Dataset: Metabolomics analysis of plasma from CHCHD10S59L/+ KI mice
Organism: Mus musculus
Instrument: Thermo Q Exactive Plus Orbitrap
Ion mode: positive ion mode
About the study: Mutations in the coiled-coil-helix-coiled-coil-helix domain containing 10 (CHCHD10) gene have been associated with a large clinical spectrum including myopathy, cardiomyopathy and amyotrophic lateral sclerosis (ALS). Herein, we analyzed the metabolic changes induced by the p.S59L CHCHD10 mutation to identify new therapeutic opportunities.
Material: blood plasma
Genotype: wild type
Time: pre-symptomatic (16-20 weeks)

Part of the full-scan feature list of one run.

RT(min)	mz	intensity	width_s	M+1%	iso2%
9.87	496.058	1.3e6	2	-	-
9.87	71.072	2.8e5	2	-	-
9.88	480.335	4.7e5	2	-	-
9.88	507.826	1.8e6	5	-	-
9.88	98.985	1.6e6	4	-	-
9.88	512.335	3.5e5	2	-	-
9.88	755.496	1.5e6	5	-	-
9.88	58.065	6.2e5	4	-	-
9.88	497.783	3.7e5	4	-	-
9.88	60.045	3.7e5	6	-	-
9.89	497.049	5.1e5	3	-	-
9.89	86.097	3.6e5	3	-	-
9.89	479.334	1.5e6	2	-	-
9.89	171.149	6.8e5	11	-	-
9.89	599.442	4.8e5	2	-	-
9.89	495.470	4.2e5	3	-	-
9.89	71.073	3.6e5	2	-	-
9.89	508.827	3.6e5	4	-	-
9.90	754.993	2.0e6	4	53	-
9.90	71.073	3.8e5	2	-	-
9.90	217.107	2.8e5	6	-	-
9.90	522.797	1.2e6	4	-	-
9.90	770.467	8.1e5	2	-	-
9.90	494.911	2.6e5	3	-	-
9.90	60.081	2.5e5	2	-	-
9.91	595.257	1.0e6	5	-	-
9.91	73.029	2.7e5	18	-	-
9.91	160.061	2.5e5	4	-	-
9.91	770.968	1.3e6	4	98	-
9.91	496.644	7.9e5	3	-	-
9.91	508.325	7.0e5	2	-	-
9.91	478.315	6.6e5	2	-	-
9.91	756.497	6.0e5	3	-	-
9.91	736.479	5.6e5	3	-	-
9.92	564.316	1.1e6	5	37	-
9.92	596.264	8.6e5	5	-	-
9.92	144.066	1.6e6	30	-	-
9.92	536.297	4.1e5	2	-	-
9.93	538.352	9.1e5	3	-	-
9.93	692.415	3.4e5	2	-	-
9.93	568.326	1.2e6	3	24	-
9.93	753.985	3.7e5	2	-	-
9.93	574.318	2.5e5	2	-	-
9.93	585.229	2.4e5	1	-	-
9.94	534.320	7.7e5	3	38	-
9.94	668.416	6.5e5	3	41	-
9.94	102.092	5.4e5	16	-	-
9.94	480.383	3.9e5	3	-	-
9.94	325.249	1.7e6	3	19	-
9.94	83.061	1.0e6	9	8	-
9.94	170.118	9.0e5	3	-	-
9.94	61.041	4.9e5	19	-	-
9.94	200.092	4.3e5	3	-	-
9.94	204.124	3.2e5	13	-	-
9.95	132.077	1.1e6	6	-	-
9.95	279.171	4.2e5	2	-	-
9.95	476.311	3.1e5	3	-	-
9.95	188.129	2.9e5	2	-	-
9.95	582.305	2.6e5	1	-	-
9.95	497.160	1.8e6	6	-	-
9.95	72.082	5.8e5	4	-	-
9.96	296.259	1.0e6	3	-	-
9.96	74.097	6.8e5	3	-	-
9.96	341.317	3.2e5	2	-	-
9.96	81.045	2.5e5	3	-	-
9.96	506.324	2.5e5	3	-	-
9.96	476.315	2.7e5	3	-	-
9.96	505.309	2.7e5	3	-	-
9.97	498.163	4.5e5	6	-	-
9.97	562.301	2.5e5	3	36	-
9.98	593.243	3.9e5	4	50	-
9.98	532.281	1.7e6	4	27	9
9.98	262.166	1.3e6	4	12	-
9.98	564.368	8.5e5	4	35	-
9.98	521.285	2.7e5	3	77	-
10.00	72.082	5.4e5	1	10	-
10.00	175.108	2.7e5	3	-	-
10.00	584.336	5.1e5	4	38	16
10.00	130.159	3.0e5	469	-	-
10.00	734.462	2.5e5	3	41	-
10.00	248.150	6.2e5	4	15	-
10.00	152.071	2.7e5	4	-	-
10.01	141.066	4.3e5	5	-	-
10.02	86.061	5.6e5	19	-	-
10.02	504.834	4.0e5	14	-	-
10.02	624.389	3.0e5	4	48	-
10.03	316.224	2.6e5	4	-	-
10.05	492.310	2.9e5	5	24	-
10.05	112.076	5.2e5	9	-	-
10.07	562.352	7.2e5	10	33	-
10.07	708.447	1.3e6	3	40	10
10.07	189.124	3.2e5	12	-	-
10.07	222.113	2.5e5	15	-	-
10.08	72.082	6.6e5	7	-	-
10.08	267.664	4.4e5	5	28	-
10.09	176.165	3.4e5	5	-	-
10.09	325.188	3.2e5	3	17	-
10.09	692.416	6.9e5	3	34	12
10.10	74.097	8.9e5	9	-	-
10.10	127.051	8.5e5	3	4	-
10.10	480.346	2.5e5	4	-	-
10.10	416.112	5.5e5	4	19	34
10.10	552.295	3.1e5	4	28	-
10.11	88.076	1.7e6	15	-	-
10.11	558.320	6.6e5	4	35	-
10.11	582.321	3.4e5	3	47	-
10.12	578.347	1.0e6	4	29	-
10.12	518.325	3.4e5	4	-	-
10.12	574.315	2.9e5	8	-	-
10.13	175.108	4.5e5	7	-	-
10.13	294.687	4.1e5	4	-	-
10.13	104.071	3.0e5	148	-	-
10.14	59.074	4.8e5	2	-	-
10.14	58.066	2.0e6	2	-	-
10.14	130.050	3.4e5	6	-	-
10.14	103.040	7.2e5	5	-	-
10.14	236.939	2.9e5	22	-	-
10.15	106.087	1.5e6	2	-	-
10.15	118.054	5.2e5	2	-	-
10.15	200.973	2.7e5	6	-	-
10.15	576.331	6.8e5	5	-	-
10.15	120.102	3.8e5	62	-	-
10.15	186.957	3.5e5	5	-	-
10.16	122.097	2.0e6	465	-	-
10.16	102.092	1.5e6	5	-	-
10.16	163.110	1.1e6	5	-	-
10.16	141.959	1.1e6	41	-	-
10.16	522.357	8.9e5	2	-	-
10.16	282.280	5.4e5	3	-	-
10.16	60.045	3.9e5	17	-	-
10.16	690.400	3.9e5	2	-	-
10.16	60.082	3.0e5	4	-	-
10.16	319.224	6.9e5	3	-	-
10.17	257.148	1.1e6	3	13	-
10.18	156.043	1.7e6	5	-	-
10.18	510.320	9.2e5	10	-	-
10.18	150.128	3.7e5	116	-	-
10.18	176.140	2.5e5	6	-	-
10.18	275.197	1.9e6	3	18	-
10.18	162.058	5.5e5	5	-	-
10.18	102.056	3.4e5	11	-	-
10.18	239.150	2.5e5	10	-	-
10.18	59.074	9.3e5	3	-	-
10.18	255.134	4.7e5	3	-	-
10.19	140.069	1.8e6	5	-	-
10.19	315.229	4.5e5	2	-	-
10.19	159.115	3.7e5	5	-	-
10.19	740.742	2.6e5	2	-	-
10.19	83.061	1.3e6	17	-	-
10.19	114.092	5.8e5	94	-	-
10.19	61.041	5.6e5	6	-	-
10.19	113.964	5.4e5	38	-	-
10.19	348.071	5.2e5	5	-	-
10.20	123.100	3.1e5	4	-	-
10.20	580.326	2.8e5	5	-	-
10.21	112.076	7.1e5	9	-	-
10.21	136.112	4.4e5	467	-	-
10.21	60.045	4.3e5	3	-	-
10.21	124.087	4.3e5	46	-	-
10.22	560.336	1.1e6	3	34	-
10.22	262.129	2.8e5	3	-	-
10.23	61.041	4.8e5	1	-	-
10.23	74.097	8.8e5	8	-	-
10.23	222.113	2.8e5	40	-	-
10.24	118.121	3.1e5	2	-	-
10.25	72.082	6.1e5	6	-	-
10.25	523.360	2.6e5	1	-	-
10.25	70.066	3.9e5	32	-	-
10.26	664.384	1.9e6	3	33	9
10.26	83.061	1.1e6	3	-	-
10.26	248.150	1.1e6	6	12	-
10.26	174.113	3.3e5	3	-	-
10.27	74.097	8.9e5	4	-	-
10.27	558.320	8.2e5	5	28	-
10.27	72.082	6.0e5	4	-	-
10.27	480.346	3.2e5	4	-	-
10.27	152.071	4.3e5	5	-	-
10.28	60.045	4.1e5	4	-	-
10.28	576.331	7.3e5	4	33	-
10.29	468.346	2.7e5	4	32	-
10.30	552.329	3.1e5	6	-	-
10.30	147.085	3.8e5	22	-	-
10.31	187.108	4.4e5	4	12	-
10.32	104.108	1.0e6	3	-	-
10.32	213.124	3.4e5	6	17	-
10.32	562.352	2.9e5	3	25	-
10.32	540.368	6.7e5	5	30	-
10.33	556.303	9.3e5	4	-	-
10.33	72.082	5.9e5	3	-	-
10.34	74.097	8.0e5	2	-	-
10.34	189.124	5.1e5	5	-	-
10.34	572.276	4.5e5	5	41	-
10.34	86.061	5.9e5	21	-	-
10.34	557.306	2.8e5	4	-	-
10.35	61.041	5.1e5	7	-	-
10.35	141.066	4.2e5	5	-	-
10.35	590.310	4.1e5	4	29	-
10.35	58.066	3.3e5	1	-	-
10.36	74.097	8.3e5	3	-	-
10.36	678.400	7.3e5	3	38	10
